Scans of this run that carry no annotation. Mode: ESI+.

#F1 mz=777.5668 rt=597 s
777.5662 999
391.2810 147
302.1443 109
543.4055 109
498.9037 107
221.0769 105
158.9593 103
703.6000 100
362.9367 90
379.9199 88
706.5436 88
370.8047 85
773.9799 85
184.8894 83

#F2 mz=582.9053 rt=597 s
582.9042 999
226.9546 412
272.1983 155
193.1136 143
158.9676 140
470.1595 140
379.9199 137
353.2205 132
580.7468 126
177.1089 123
397.2278 120
415.7974 112
431.3660 112
447.9008 112

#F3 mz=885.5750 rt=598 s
495.2984 999
496.3022 337
413.2655 333
414.2676 140
591.2578 115
494.5594 84
885.5744 73
592.2617 62
609.2735 52
531.2456 38

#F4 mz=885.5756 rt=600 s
495.2970 999
591.2557 563
413.2661 390
592.2598 335
496.3024 316
497.3078 292
494.5596 278
609.2678 262
531.2305 169
226.9497 140
559.2310 139
549.2474 137
548.2432 133
608.2596 122

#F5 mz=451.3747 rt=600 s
451.3745 999
413.2645 444
150.0922 121
414.2647 108
331.8330 73
210.1147 67
436.4562 62
164.1061 56
226.9595 52
448.9261 51
228.1213 50
308.1862 50
309.0813 50
448.2559 48

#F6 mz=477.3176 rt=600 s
477.3170 999
413.2684 311
474.3530 281
475.3530 246
242.2886 104
312.1575 94
267.2040 87
411.1670 87
160.9844 83
263.1271 81
362.2577 81
135.0387 78
171.0613 78
420.2524 76

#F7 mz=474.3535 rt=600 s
474.3517 999
472.3436 226
249.0652 209
417.2538 163
305.1262 142
471.3292 123
360.3165 101
153.0568 94
200.9512 94
250.0730 91
361.1968 91
135.0502 86
417.3115 86
363.1973 84

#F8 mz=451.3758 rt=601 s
451.3745 999
413.2613 390
210.1103 138
219.0161 115
381.2864 113
409.0959 111
171.0692 107
283.1823 103
135.0411 93
391.2906 91
226.1061 89
254.2862 89
380.1680 85
414.2603 79

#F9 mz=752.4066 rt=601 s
709.3800 999
710.3867 705
711.3755 663
712.3813 353
413.2635 269
391.2819 145
414.2667 141
226.9524 98
392.2865 92
653.3231 88
655.3174 82
693.3512 77
713.3871 72
749.4962 72

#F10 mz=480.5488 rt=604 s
480.5485 999
477.3214 220
414.2619 160
478.3152 129
273.0302 85
309.9503 75
153.0625 72
213.8340 72
405.2770 72
418.2036 71
271.3228 65
395.2511 65
413.2613 62
134.0970 60

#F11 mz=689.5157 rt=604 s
689.5156 999
686.4631 96
420.8999 85
625.0181 82
352.8943 78
158.9670 74
215.9843 71
380.8943 71
577.3833 69
687.3719 69
322.1351 66
298.9151 63
621.9023 61
686.4202 60

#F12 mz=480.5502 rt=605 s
480.5503 999
477.3139 372
478.3177 110
243.2783 82
257.3073 76
226.9512 70
254.2866 69
432.2764 69
360.8170 67
394.2510 67
447.0781 67
158.9647 65
268.3055 65
413.2615 65

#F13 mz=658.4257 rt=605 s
658.4287 999
292.1436 282
598.4028 216
228.1393 191
655.4733 165
274.1405 162
486.2860 160
146.0796 134
391.2743 123
200.9806 117
543.1754 105
280.8899 99
157.1021 97
163.0775 95

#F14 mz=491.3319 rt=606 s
391.2878 999
488.3228 831
460.7823 694
270.3142 641
345.9091 547
491.3270 547
168.1408 505
242.2798 494
413.8320 494
288.9364 484
320.8721 484
190.9654 463
205.1240 463
254.2422 463

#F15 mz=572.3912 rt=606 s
572.3908 999
235.1295 120
400.2485 88
348.1293 65
460.2670 61
248.1291 57
292.1510 50
266.1363 41
501.7841 40
230.0527 39
317.1748 37
220.1606 35
301.2249 35
158.9634 34

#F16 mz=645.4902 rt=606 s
645.4879 999
158.9618 122
442.8669 109
643.6037 101
641.9487 98
263.1290 85
305.1721 80
443.8853 80
188.1484 77
202.1163 77
304.6716 77
252.8824 75
235.1306 74
503.3234 74

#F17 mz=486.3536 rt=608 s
486.3517 999
413.9888 60
462.8812 59
404.8836 57
452.2764 57
386.4409 56
353.9272 55
407.2619 55
155.0059 54
306.9577 51
391.2770 51
482.2977 50
158.9606 49
484.5338 48

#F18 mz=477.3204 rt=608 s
477.3175 999
475.3283 497
251.8512 330
410.2636 313
474.8130 275
249.0701 248
257.0577 248
242.2947 238
240.1063 221
238.9050 216
251.0686 216
272.9474 216
372.7881 211
293.1106 205

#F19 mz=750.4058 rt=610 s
709.3787 999
711.3790 606
710.3858 386
712.3779 158
226.9496 144
746.8421 135
413.2695 108
713.3862 81
693.3373 76
747.8468 72
750.3953 69
222.1091 63
450.8057 57
158.9610 52

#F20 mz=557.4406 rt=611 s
557.4367 999
487.3582 177
486.3488 171
420.7799 141
374.2237 105
336.8339 103
158.9720 99
554.3724 93
469.3575 88
226.9404 86
554.4058 84
138.8867 82
184.8895 82
235.1490 82

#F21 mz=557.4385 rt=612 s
557.4397 999
554.3812 132
230.9289 123
288.9203 113
158.9607 111
330.0740 108
555.8774 108
428.7246 106
553.9037 106
555.4296 104
514.4755 102
184.8943 98
221.1124 98
226.9472 98

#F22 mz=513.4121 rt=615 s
513.4109 999
510.5685 181
511.3518 153
511.5631 110
376.8631 107
306.8950 102
510.8387 97
510.3911 92
393.0304 89
511.4025 89
420.8204 82
218.8248 81
226.9453 77
474.7927 72

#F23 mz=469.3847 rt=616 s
469.3846 999
467.5368 539
466.5333 474
466.3199 163
467.3057 70
402.8041 64
391.2722 63
466.8119 60
232.8410 56
444.1447 56
268.2626 53
361.6976 52
180.9995 51
305.2516 51

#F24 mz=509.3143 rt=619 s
509.3174 999
371.1684 150
306.8934 117
507.3372 111
226.9581 85
395.2160 83
256.3060 79
478.3692 77
499.3492 76
369.3810 74
451.7913 70
478.5564 70
404.7888 64
453.7759 64

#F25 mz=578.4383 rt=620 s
578.4362 999
509.3239 96
362.3339 86
189.8144 84
326.2414 78
306.8940 67
510.3156 67
576.3898 67
533.0646 65
548.3527 65
177.1114 62
557.3514 62
295.1452 60
465.5187 60

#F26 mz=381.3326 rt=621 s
381.3322 999
218.8777 110
158.9583 93
334.8166 91
89.0619 81
133.1057 79
379.1713 77
310.3216 73
343.1355 69
226.9510 64
340.1948 54

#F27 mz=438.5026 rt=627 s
438.5023 999
372.1596 126
371.1627 110
393.2119 90
242.2919 82
436.1577 82
426.6872 75
350.9276 73
360.3216 73
212.2363 71
273.2208 71
162.9071 70
252.8729 68

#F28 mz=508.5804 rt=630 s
508.5815 999
506.5597 145
158.9626 119
268.2794 119
505.5229 117
413.2693 115
288.9150 104
135.0529 102
504.8161 99
174.9359 95
439.8025 95
175.9535 91
493.5618 89
162.9377 87

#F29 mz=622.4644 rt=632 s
622.4639 999
340.3505 87
602.4910 80
488.7683 74
619.4396 65
216.9241 64
226.9576 58
238.9485 57
302.8470 54
522.3420 53
294.9232 50
363.9536 49
177.1327 48
420.8840 47

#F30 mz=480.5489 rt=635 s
480.5508 999
478.7874 111
477.3209 84
478.2867 73
242.2924 72
445.2625 71
423.9135 64
133.9820 62
224.0584 58
478.4886 58
316.3607 56
293.1696 51
337.1705 51
469.6815 51

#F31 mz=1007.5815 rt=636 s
939.5918 999
940.5971 547
1007.5740 180
941.5974 159
942.5965 139
362.9237 72
430.9181 68
226.9501 60
867.2729 57
682.0238 56
924.7485 51
158.9606 47
270.9820 45
566.9074 45

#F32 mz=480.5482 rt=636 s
480.5501 999
478.2921 141
441.2994 111
219.1743 104
478.7798 98
336.1559 70
353.1572 70
227.0530 62
442.3254 56
203.7864 51
341.1836 50
477.6639 46
256.2931 44
243.0641 41

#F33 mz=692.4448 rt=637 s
251.0928 999
692.4543 813
631.4289 513
689.4857 504
579.3822 478
269.1002 460
690.5006 460
226.9460 380
460.2806 318
632.4227 305
689.5239 279
407.1664 265
159.0815 221
690.7922 217

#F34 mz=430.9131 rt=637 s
226.9524 999
158.9654 234
223.2394 89
184.8867 84
162.0065 82
343.1196 82
318.8748 73
363.8662 70
429.3105 70
288.2216 68
382.8348 67
226.9928 65
320.8609 63
362.9480 63

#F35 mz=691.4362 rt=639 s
691.4384 999
233.0803 227
689.4830 202
251.0902 176
269.1009 151
579.3818 144
519.2934 136
688.4721 136
215.0714 121
252.0971 114
459.2659 109
556.7645 105
348.1480 100
205.0834 97

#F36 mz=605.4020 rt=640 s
605.3992 999
493.2749 252
603.4036 139
179.0698 115
434.2686 89
586.9449 65
216.9327 59
494.2750 59
371.1646 56
488.8148 56
151.0765 54
245.7800 54
439.2050 54
225.0780 53

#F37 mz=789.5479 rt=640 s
789.5474 999
730.5242 274
226.9520 239
297.0963 160
729.5299 151
786.5909 135
187.0757 119
227.9532 119
280.0853 113
505.2646 108
207.1015 101
279.0877 101
189.0911 93
235.0967 92

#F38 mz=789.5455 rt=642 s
789.5438 999
226.9499 388
786.5779 251
678.4223 201
279.0867 194
729.5270 159
243.0637 154
261.0781 148
733.4894 130
731.5557 119
127.0924 117
207.1046 115
244.9228 110
677.4250 108

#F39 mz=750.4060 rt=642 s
709.3781 999
710.3771 599
711.3788 568
712.3846 337
226.9517 252
746.8459 134
444.8372 106
747.8367 104
693.3446 101
158.9651 98
712.4655 95
747.5736 84
441.2847 78
187.0524 77

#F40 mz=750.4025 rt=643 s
709.3842 999
711.3826 508
710.3861 367
226.9507 180
712.3824 152
747.8640 130
748.5826 130
747.5964 85
242.9320 81
746.8579 77
693.3469 73
430.9097 64
550.3506 64
553.1509 58

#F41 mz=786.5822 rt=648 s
233.0802 999
279.0863 930
617.3959 803
786.5754 691
430.9184 517
207.1058 500
226.9483 491
562.3329 478
784.5927 443
158.9642 387
729.5226 378
675.4630 360
677.4236 352
261.0773 330

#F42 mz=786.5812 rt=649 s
279.0855 999
786.5745 699
729.5232 644
677.4257 485
617.3956 474
317.1790 315
233.0808 304
226.9509 290
318.1689 275
251.0893 268
207.1026 264
346.1693 264
362.9296 243
261.0676 239

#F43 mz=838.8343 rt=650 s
226.9517 999
430.9128 317
702.8556 267
566.8877 209
498.9066 162
362.9252 149
641.4393 122
235.0939 116
770.8605 106
158.9714 102
769.4959 100
836.0894 100
262.9242 95
365.1429 95

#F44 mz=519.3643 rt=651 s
519.3658 999
270.3132 119
407.2253 69
517.3655 63
517.4688 50
277.1199 46
226.9514 43
233.1816 40
516.3735 39
318.8679 37
457.1889 36
426.3011 33
476.5205 33
295.1167 33

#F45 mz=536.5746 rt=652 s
536.5791 999
284.2934 266
533.3188 146
492.5424 129
533.3856 116
534.5624 95
280.1064 93
285.3001 93
533.2150 93
490.8198 89
56.9118 86
252.1551 82
533.7482 80
312.3095 78

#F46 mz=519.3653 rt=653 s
519.3658 999
407.2353 16
226.9507 14
158.9609 10
516.4994 10
295.1108 9
270.3123 8
513.0230 7
408.2443 6
517.5364 6
516.3583 6
400.9932 6
430.3622 6
320.0309 6

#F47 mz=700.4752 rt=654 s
700.4737 999
226.9498 465
430.9135 276
362.9241 198
640.4482 196
498.9042 138
528.3321 130
158.9643 121
274.1460 106
566.8970 103
227.9514 100
228.1387 97
256.1345 84
669.4677 81

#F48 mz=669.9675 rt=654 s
669.9647 999
226.9521 323
430.9155 213
158.9630 178
362.9233 176
225.0717 134
498.9007 134
283.2646 132
634.8797 117
149.0578 96
241.2395 93
614.2717 93
667.4120 91
428.0980 89

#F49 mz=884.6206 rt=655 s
591.2587 999
884.6235 487
609.2648 320
549.2395 296
550.2543 230
531.2356 184
226.9535 180
158.9632 178
592.2657 178
608.2615 178
610.2650 163
881.5644 158
869.5396 156
590.2465 133

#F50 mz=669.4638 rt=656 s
669.4638 999
226.9520 272
430.9166 127
158.9617 119
362.9225 107
541.3107 101
667.5891 97
667.4819 89
651.4181 86
294.9370 84
236.1388 82
311.2749 81
639.3746 81
214.1514 79

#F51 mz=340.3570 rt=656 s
340.3555 999
306.8014 124
142.0972 89
321.3105 83
162.1383 75
184.8949 75
211.2170 75
338.3486 55

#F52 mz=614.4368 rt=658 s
614.4365 999
502.3135 223
503.3257 209
390.1910 192
611.4153 174
391.1969 160
612.9295 140
611.9333 119
372.1825 104
364.4093 90
243.9521 88
158.9618 86
274.0867 85
279.1677 83

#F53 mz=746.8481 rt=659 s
709.3789 999
710.3899 259
226.9488 160
711.3801 145
494.5567 132
634.4537 126
430.9073 122
693.3867 118
292.8760 107
480.5211 99
708.9103 99
284.8023 97
693.3362 97
455.1683 95

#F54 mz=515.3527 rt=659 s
515.3538 999
226.9494 899
407.2383 724
511.8335 662
277.1098 612
275.7928 599
308.8894 599
471.7863 525
242.9294 512
249.9979 512
295.1077 500
362.9329 500
512.3289 500
513.4156 500

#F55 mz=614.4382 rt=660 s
614.4387 999
502.3130 150
611.9274 115
611.4226 91
390.1889 84
503.3156 67
158.9624 64
391.1934 37
582.9113 36
187.1013 35
532.8923 32
612.2903 32
177.9360 31
478.9340 31

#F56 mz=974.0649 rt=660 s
494.5652 999
495.5641 466
362.9244 414
226.9510 391
838.8433 204
770.8472 187
971.6769 149
702.8585 145
970.6678 132
316.1792 126
566.8876 121
813.1997 113
430.9127 107
703.8615 107

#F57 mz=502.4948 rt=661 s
502.4934 999
500.5175 154
226.9524 141
320.8604 75
458.3369 72
388.8511 69
184.8921 58
390.9103 55
386.8561 50
494.7734 48
270.9817 47
362.9100 46
321.8621 44
446.4044 44

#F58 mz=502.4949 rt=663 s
502.4958 999
184.8903 96
226.9501 92
320.8615 74
158.9638 73
388.8529 69
198.9657 58
346.7835 58
321.8606 53
500.5175 53
322.8611 51
389.7552 49
366.0113 48
390.3173 48

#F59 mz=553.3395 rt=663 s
497.2787 999
498.2786 262
441.2164 171
550.6248 86
551.6393 73
499.2850 71
515.2897 58
551.3549 58
309.2784 42
511.3889 41
254.2832 41
311.2907 40
385.1646 40
455.3136 40

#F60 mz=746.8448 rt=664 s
709.3775 999
710.3819 443
746.8531 265
711.3796 225
633.4346 219
693.3438 170
226.9572 153
158.9660 149
744.8225 149
337.8611 112
286.2991 110
200.9486 106
509.1044 103
635.4632 103

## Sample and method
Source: Cyanobacteria
Acquired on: maXis
Preparation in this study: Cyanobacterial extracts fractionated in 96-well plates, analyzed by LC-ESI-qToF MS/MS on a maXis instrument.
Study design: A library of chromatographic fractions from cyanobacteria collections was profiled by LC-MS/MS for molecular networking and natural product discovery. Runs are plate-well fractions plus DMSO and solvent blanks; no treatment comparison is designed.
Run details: method: LC-ESI-qToF MS/MS, maXis
Data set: Cyanobacteria
